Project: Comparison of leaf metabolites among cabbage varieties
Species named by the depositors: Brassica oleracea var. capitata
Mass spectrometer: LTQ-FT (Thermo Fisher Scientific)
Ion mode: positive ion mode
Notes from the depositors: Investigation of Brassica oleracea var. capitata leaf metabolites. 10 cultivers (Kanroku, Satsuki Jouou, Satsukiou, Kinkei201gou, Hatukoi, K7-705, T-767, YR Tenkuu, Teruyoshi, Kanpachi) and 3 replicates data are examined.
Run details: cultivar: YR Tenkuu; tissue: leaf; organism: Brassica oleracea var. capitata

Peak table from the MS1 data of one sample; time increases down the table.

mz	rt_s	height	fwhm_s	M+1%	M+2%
312.998	10	1.1e4	6	-	-
609.220	16	2.3e3	16	-	-
1102.565	19	1.3e3	12	-	-
311.001	22	3.7e4	54	-	-
307.989	22	6.7e3	25	-	-
986.309	22	3.3e3	36	-	-
811.941	22	2.8e3	48	-	-
611.310	22	2.3e3	21	-	-
1217.642	22	1.7e3	16	-	-
267.951	24	2.9e4	16	-	-
265.954	24	2.7e4	26	-	-
1127.691	24	3.1e3	6	-	-
625.259	24	2.8e3	12	-	-
308.009	24	2.2e3	17	-	-
312.998	25	1.4e4	22	-	-
309.986	25	3.9e3	14	-	-
812.377	29	1.6e3	25	-	-
379.039	31	6.7e3	45	25	-
1217.520	31	3.3e3	19	-	-
311.005	31	3.2e3	30	-	-
376.021	31	1.5e3	21	-	-
269.948	33	5.2e3	28	-	-
829.391	33	4.1e3	21	-	-
1115.520	33	3.2e3	16	-	-
1218.463	34	3.3e3	31	-	-
312.000	36	6.4e3	26	-	-
1101.557	36	3.4e3	22	57	-
380.032	38	1.6e4	58	-	-
810.340	38	1.1e4	27	-	-
818.897	39	3.0e3	16	-	-
609.324	41	2.3e3	12	-	-
235.179	44	3.4e4	14	23	-
1101.616	44	1.1e4	11	-	-
378.029	44	4.8e3	19	-	-
1125.614	44	4.3e3	31	-	-
1218.482	44	3.6e3	31	-	-
812.918	44	3.0e3	30	-	-
310.007	44	2.7e3	44	-	-
223.531	44	2.6e3	15	-	-
818.872	44	2.4e3	28	-	-
818.435	44	2.3e3	17	-	-
308.977	45	2.4e3	22	-	-
236.184	47	2.2e4	12	-	-
642.274	48	3.0e3	11	-	-
821.362	48	1.8e3	50	106	-
309.004	50	3.7e4	22	-	-
265.954	50	2.7e4	21	-	-
267.951	50	2.4e4	16	-	-
1123.718	50	1.6e4	8	-	-
810.340	50	1.4e4	19	86	-
540.613	50	1.3e4	33	73	-
312.998	50	1.2e4	37	-	-
1101.633	50	1.1e4	60	-	-
309.986	50	5.1e3	35	-	-
609.221	50	4.2e3	39	-	-
381.035	50	3.0e3	46	-	-
810.476	50	2.9e3	14	-	-
1103.640	50	2.4e3	53	-	-
609.230	53	7.1e3	14	-	-
269.948	53	4.9e3	21	-	-
265.954	55	1.7e4	8	-	-
1254.538	55	2.4e3	16	-	-
235.186	58	2.8e3	39	-	-
1119.648	58	1.6e3	22	-	-
829.391	64	3.5e3	32	78	-
1101.615	66	7.3e3	16	-	-
269.948	66	4.2e3	13	-	-
1127.694	66	2.8e3	22	-	-
810.493	66	1.1e3	12	-	-
307.989	67	5.0e3	11	-	-
313.992	67	4.1e3	36	-	-
1253.533	67	3.2e3	22	-	-
1124.799	67	1.7e3	20	-	-
1218.520	69	2.9e3	19	-	-
1279.555	69	2.3e3	20	-	-
308.004	72	1.9e4	41	-	-
1419.697	72	2.9e3	11	-	-
236.186	72	2.8e3	20	-	-
1115.488	72	1.6e3	9	-	-
378.035	73	3.9e4	37	-	-
1081.224	73	2.5e3	22	-	-
1102.562	73	2.2e3	36	-	-
1118.764	73	1.6e3	19	-	-
986.308	75	2.8e3	24	-	-
580.273	75	1.9e3	13	-	-
309.004	77	2.4e4	14	-	-
821.391	77	3.7e3	19	-	-
819.399	77	2.3e3	22	-	-
265.956	77	2.2e3	20	-	-
377.041	78	6.6e3	13	-	-
308.009	78	2.6e3	13	-	-
309.986	80	3.0e3	24	-	-
984.313	80	2.5e3	17	-	-
1081.558	83	3.7e3	11	-	-
812.920	83	2.9e3	29	-	-
380.022	89	1.9e3	18	-	-
611.309	89	1.4e3	11	-	-
1123.505	91	2.1e3	11	-	-
1233.550	94	3.2e3	43	-	-
811.961	94	1.7e3	14	-	-
